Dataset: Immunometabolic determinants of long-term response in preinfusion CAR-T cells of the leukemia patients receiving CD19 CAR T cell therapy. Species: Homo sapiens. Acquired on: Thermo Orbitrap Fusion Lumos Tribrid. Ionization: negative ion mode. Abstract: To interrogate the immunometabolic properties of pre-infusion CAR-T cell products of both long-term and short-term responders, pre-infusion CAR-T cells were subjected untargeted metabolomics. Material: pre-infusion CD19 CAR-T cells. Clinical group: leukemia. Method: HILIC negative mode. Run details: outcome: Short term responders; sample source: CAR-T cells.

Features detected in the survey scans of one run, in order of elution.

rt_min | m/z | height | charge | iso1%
5.14 | 155.8657 | 1.8e5 | - | -
5.14 | 209.9488 | 1.3e5 | - | -
5.14 | 198.9547 | 1.2e5 | - | -
5.14 | 174.9642 | 1.2e5 | - | -
5.14 | 292.0608 | 7.7e4 | - | -
5.14 | 174.8395 | 7.1e4 | - | -
5.14 | 276.9779 | 6.8e4 | - | -
5.14 | 398.1042 | 5.7e4 | - | -
5.14 | 281.0695 | 5.0e4 | - | -
5.14 | 193.8154 | 4.2e4 | - | -
5.14 | 176.9613 | 4.1e4 | - | -
5.14 | 184.9274 | 3.9e4 | - | -
5.14 | 154.8688 | 3.6e4 | - | -
5.14 | 266.9242 | 3.4e4 | - | -
5.14 | 203.0819 | 3.1e4 | - | -
5.14 | 254.9387 | 2.9e4 | - | -
5.14 | 328.0625 | 2.9e4 | - | -
5.14 | 204.8248 | 2.8e4 | - | -
5.14 | 243.1712 | 2.8e4 | - | -
5.14 | 242.8965 | 2.8e4 | - | -
5.14 | 162.8424 | 3.1e5 | - | -
5.14 | 144.8697 | 2.4e5 | - | -
5.14 | 146.8668 | 2.3e5 | - | -
5.14 | 239.9054 | 2.1e5 | - | -
5.14 | 275.0358 | 2.0e5 | - | -
5.14 | 166.8356 | 1.8e5 | - | -
5.14 | 241.9024 | 1.3e5 | - | -
5.14 | 371.1046 | 1.3e5 | 1 | 16
5.14 | 157.0367 | 1.2e5 | - | -
5.14 | 201.8028 | 1.1e5 | - | -
5.14 | 116.0100 | 1.1e5 | - | -
5.14 | 195.0450 | 9.5e4 | - | -
5.14 | 191.0198 | 7.8e4 | - | -
5.14 | 148.8638 | 7.8e4 | - | -
5.14 | 182.9301 | 7.7e4 | - | -
5.14 | 150.0422 | 7.7e4 | - | -
5.14 | 108.9020 | 7.4e4 | - | -
5.14 | 96.9221 | 7.3e4 | - | -
5.14 | 213.0170 | 7.3e4 | - | -
5.14 | 170.0238 | 7.3e4 | - | -
